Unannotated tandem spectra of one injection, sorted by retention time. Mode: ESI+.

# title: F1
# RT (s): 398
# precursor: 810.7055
# m/z	intensità %
808.015	5
792.670	98
648.627	6
630.617	43
614.623	2
612.605	13
282.280	2
264.269	21
184.073	100
125.000	3

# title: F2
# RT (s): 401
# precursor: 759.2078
# m/z	intensità %
757.555	9
757.157	3
756.552	4
741.624	2
741.584	2
735.559	2
734.608	3
734.572	3
724.471	3
605.549	4
599.494	2
577.510	2
339.293	3
186.079	2
185.076	13
184.073	100

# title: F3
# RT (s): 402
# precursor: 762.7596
# m/z	intensità %
760.157	15
498.345	2
497.342	2
186.078	34
185.076	56
184.073	100
125.001	9
86.098	3

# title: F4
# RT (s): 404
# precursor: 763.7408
# m/z	intensità %
761.155	8
187.080	6
186.078	39
185.076	50
184.073	100
125.000	4

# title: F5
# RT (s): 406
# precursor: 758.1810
# m/z	intensità %
740.603	10
578.546	4
560.538	2
339.289	3
185.076	4
184.072	100

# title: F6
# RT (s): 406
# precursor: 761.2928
# m/z	intensità %
759.158	9
496.337	2
185.075	24
184.073	100
125.000	8
86.098	3

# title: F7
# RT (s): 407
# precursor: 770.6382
# m/z	intensità %
763.592	9
762.584	28
761.583	29
760.582	11
752.600	100
655.562	2
629.539	58
628.535	8
627.533	5
608.555	4
590.548	47
574.553	3
572.537	30
560.537	5
328.321	3
262.252	17
245.225	4
184.072	50

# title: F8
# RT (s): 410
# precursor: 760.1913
# m/z	intensità %
758.157	19
577.518	3
504.344	3
496.338	6
185.167	2
184.961	4
184.072	100
125.000	9
86.098	3

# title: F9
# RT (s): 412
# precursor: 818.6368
# m/z	intensità %
760.584	30
677.549	7
633.580	100
184.073	4

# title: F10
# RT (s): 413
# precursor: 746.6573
# m/z	intensità %
605.539	100
604.537	22
603.534	15
184.074	7

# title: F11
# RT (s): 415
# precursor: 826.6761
# m/z	intensità %
808.659	100
791.659	2
786.602	16
786.561	2
768.573	6
767.493	4
766.526	8
766.486	3
727.559	2
727.528	4
723.484	2
685.572	2
664.620	15
646.609	45
644.581	3
641.591	3
628.600	13
610.587	3
603.529	10
598.594	3
385.281	3
282.276	3
264.266	18
184.073	9

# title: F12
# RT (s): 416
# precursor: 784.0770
# m/z	intensità %
766.617	32
765.625	16
760.589	5
725.495	6
724.490	15
604.570	4
604.549	7
603.600	4
603.511	4
600.493	7
592.587	6
592.555	3
586.566	4
586.544	4
583.537	2
578.531	3
578.502	3
574.564	4
574.541	3
265.270	3
262.251	3
185.075	2
184.073	100
124.997	2
86.097	2

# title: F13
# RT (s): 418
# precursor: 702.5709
# m/z	intensità %
684.531	5
561.523	42
462.297	6
436.284	2
390.277	20
364.261	50
339.290	100
313.274	37
311.259	3
279.268	5
266.284	5
265.253	3

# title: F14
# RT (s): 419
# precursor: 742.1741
# m/z	intensità %
725.506	3
724.607	100
627.534	12
601.516	5
580.565	7
562.555	41
546.557	3
544.545	12
282.279	2
278.283	5
264.268	22

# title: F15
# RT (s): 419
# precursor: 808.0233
# m/z	intensità %
789.641	100
788.589	2
787.588	3
786.590	2
645.605	5
627.589	35
626.588	7
611.599	3
609.577	12
608.574	2
263.256	11
262.253	16
184.072	7

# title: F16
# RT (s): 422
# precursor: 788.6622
# m/z	intensità %
786.085	11
608.576	4
603.532	10
262.253	7
186.078	20
185.076	46
184.073	100
125.000	5

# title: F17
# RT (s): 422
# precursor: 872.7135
# m/z	intensità %
872.701	63
814.613	3
687.616	100
686.612	19
685.610	9
184.071	8

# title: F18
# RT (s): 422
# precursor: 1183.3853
# m/z	intensità %
1183.380	100
1178.037	7
1177.706	9
1177.373	2
1173.761	5
1173.257	9
1161.627	3
1139.694	5
1139.360	5
1124.231	3
1123.725	6
1120.689	27
1120.356	32
1087.672	5
1087.333	6
1050.688	4
1050.185	7
1015.550	2
1014.553	3
994.149	3
993.649	6
937.604	3
937.100	7
927.525	1
915.483	1
902.465	2
887.570	4
831.028	3
826.472	2
803.401	3
716.369	2
713.394	3
614.326	4
588.314	3
402.233	2
289.149	7

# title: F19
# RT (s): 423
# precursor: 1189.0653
# m/z	intensità %
1189.059	14
1183.713	96
1183.381	100
1179.926	2
1178.041	10
1177.705	12
1177.378	2
1173.754	6
1173.257	10
1161.620	3
1139.697	5
1139.365	5
1124.229	4
1123.726	7
1120.690	34
1120.357	31
1087.672	8
1087.333	7
1050.688	4
1050.188	7
1014.555	3
994.146	3
993.650	7
937.606	3
937.104	7
915.492	2
902.471	3
887.570	4
831.031	3
803.401	3
716.372	2
713.389	3
614.328	5
588.310	3
402.233	2
289.150	7

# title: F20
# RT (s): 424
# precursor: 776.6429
# m/z	intensità %
774.108	4
759.588	2
758.549	6
635.540	39
597.536	18
596.534	6
595.526	2
579.525	53
578.523	20
577.520	10
508.281	9
466.329	2
392.293	59
390.277	5
387.289	11
385.274	100
341.296	10
340.294	18
339.290	13
315.280	8
314.278	18
313.274	16
307.300	5
294.317	5
186.078	4
185.077	11
184.074	37

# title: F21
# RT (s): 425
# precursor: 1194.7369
# m/z	intensità %
1189.396	8
1189.367	3
1189.054	12
1184.050	3
1183.715	99
1183.379	100
1178.042	8
1177.712	12
1173.762	5
1173.255	8
1161.616	2
1139.703	7
1139.375	6
1124.233	2
1123.726	6
1120.689	34
1120.414	3
1120.354	26
1113.601	3
1087.664	7
1087.322	8
1050.678	3
1050.178	7
1014.567	4
993.650	7
937.606	3
937.101	7
915.482	3
907.590	2
902.488	3
901.458	2
831.021	5
713.384	3
614.332	4
588.317	4
289.149	7

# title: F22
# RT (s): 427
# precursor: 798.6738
# m/z	intensità %
780.632	100
636.591	7
618.582	40
602.588	4
600.569	35
588.571	6
264.268	13
262.254	3
252.269	2
184.073	14

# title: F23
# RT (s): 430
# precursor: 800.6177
# m/z	intensità %
800.617	100
782.636	44
781.634	1
740.484	12
638.602	3
621.540	11
620.585	13
619.581	3
618.582	2
604.589	1
603.533	30
602.574	10
601.572	4
600.565	1
590.576	2
365.302	1
341.305	1
339.288	26
313.274	1
265.272	3
264.266	2
184.073	11

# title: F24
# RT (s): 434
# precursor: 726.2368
# m/z	intensità %
708.538	6
708.509	3
683.472	10
682.478	6
602.596	3
587.532	3
585.523	50
462.307	3
390.276	17
388.259	56
363.290	5
339.288	100
337.274	21
335.258	13

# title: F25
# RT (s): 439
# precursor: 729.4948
# m/z	intensità %
727.230	6
711.550	14
588.541	85
587.538	10
570.531	3
465.316	4
464.313	3
463.301	14
462.298	12
393.296	3
392.292	4
391.280	80
390.276	82
340.292	94
339.289	100
338.277	7
337.274	7
309.298	2
308.295	3
306.287	5
305.284	4
293.303	6
292.300	6
266.256	3
265.252	4
247.242	2
135.117	3
121.101	2

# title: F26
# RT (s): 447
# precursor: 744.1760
# m/z	intensità %
629.561	7
629.529	2
603.534	100
602.549	3
589.545	3
546.519	4
405.313	6
404.311	3
390.282	2
340.290	10
339.295	6
265.260	2
184.073	43

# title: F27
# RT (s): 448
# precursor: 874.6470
# m/z	intensità %
874.641	85
689.632	100
688.627	18
687.627	10

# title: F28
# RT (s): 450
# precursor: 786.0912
# m/z	intensità %
768.633	4
767.648	7
624.616	4
623.615	45
622.613	7
606.592	3
605.604	36
604.601	6
184.073	100
125.000	3

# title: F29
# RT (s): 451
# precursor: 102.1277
# m/z	intensità %
102.129	100
74.098	2
72.084	2
60.085	31
60.048	72
58.069	4

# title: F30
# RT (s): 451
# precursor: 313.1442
# m/z	intensità %
313.144	40
295.229	4
257.256	7
205.082	19
170.077	3
149.024	100
97.103	3
95.089	2
91.056	63
81.080	4
65.045	8
57.071	4

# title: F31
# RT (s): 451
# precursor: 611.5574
# m/z	intensità %
594.516	8
576.506	100
340.293	18
339.289	13
338.278	21
337.272	17
314.277	20
313.274	19
312.262	14
311.258	13

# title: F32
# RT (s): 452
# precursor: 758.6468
# m/z	intensità %
758.639	70
740.634	2
596.598	100
578.587	64
560.574	3
312.328	3
302.307	2
284.296	6
266.284	2
184.074	12

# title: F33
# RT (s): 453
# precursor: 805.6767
# m/z	intensità %
805.669	100
788.658	2
787.662	2
787.588	4
747.610	8
746.598	1
690.647	1
664.571	27
663.569	2
643.639	2
626.600	2
625.612	2
620.584	2
608.567	2
606.557	2
537.318	3
536.312	2
467.337	1
466.324	1
414.309	43
413.305	33
393.296	15
392.293	22
308.305	1
307.299	2
295.321	1
294.316	1
184.074	32

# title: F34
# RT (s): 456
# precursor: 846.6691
# m/z	intensità %
829.692	4
788.613	100
667.639	4
661.610	87
184.073	12

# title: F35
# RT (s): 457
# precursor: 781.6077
# m/z	intensità %
779.096	2
763.582	7
640.572	67
639.572	6
513.314	7
512.315	6
418.340	16
417.337	10
393.295	39
392.293	53
391.318	5
391.284	3
390.307	100
389.304	86
365.264	4
364.259	5
308.300	3
307.299	3
295.318	3
294.315	3

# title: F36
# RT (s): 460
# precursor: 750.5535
# m/z	intensità %
750.554	100
748.247	3
726.481	1
707.508	2
635.593	1
609.526	2
601.537	1
579.522	1
571.567	2
553.550	1
552.537	1
551.545	2
443.234	2
390.266	1
387.302	1
387.281	1
361.272	3
341.295	2
339.283	1
314.268	1
313.286	1
186.078	4
185.078	9
184.073	24
88.113	6

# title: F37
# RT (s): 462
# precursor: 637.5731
# m/z	intensità %
620.531	12
602.521	100
340.292	16
339.288	13
338.278	12
337.274	11

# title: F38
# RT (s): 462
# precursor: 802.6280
# m/z	intensità %
802.638	100
784.656	58
783.652	2
640.622	6
622.605	19
621.599	6
620.595	3
606.605	2
604.594	15
603.591	5
602.587	3
592.591	3
266.276	2
265.272	5
264.269	5
184.074	22

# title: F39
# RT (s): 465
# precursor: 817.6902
# m/z	intensità %
817.689	100
815.081	1
800.656	9
799.677	1
782.646	12
730.569	17
620.594	3
602.584	2
590.583	1
589.553	2
462.293	1
392.292	3
339.289	5
264.267	1
187.082	1
186.077	5
185.076	5
184.073	12

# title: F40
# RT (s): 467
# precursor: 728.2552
# m/z	intensità %
710.625	5
710.518	2
587.540	41
569.535	2
464.316	3
462.298	7
390.276	56
339.289	100
337.271	2
305.283	4
292.309	3
265.241	4
247.248	2

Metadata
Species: Mus musculus
Genotype: db/m
Material: sciatic nerve
Enos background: +/+
Health: control
Title: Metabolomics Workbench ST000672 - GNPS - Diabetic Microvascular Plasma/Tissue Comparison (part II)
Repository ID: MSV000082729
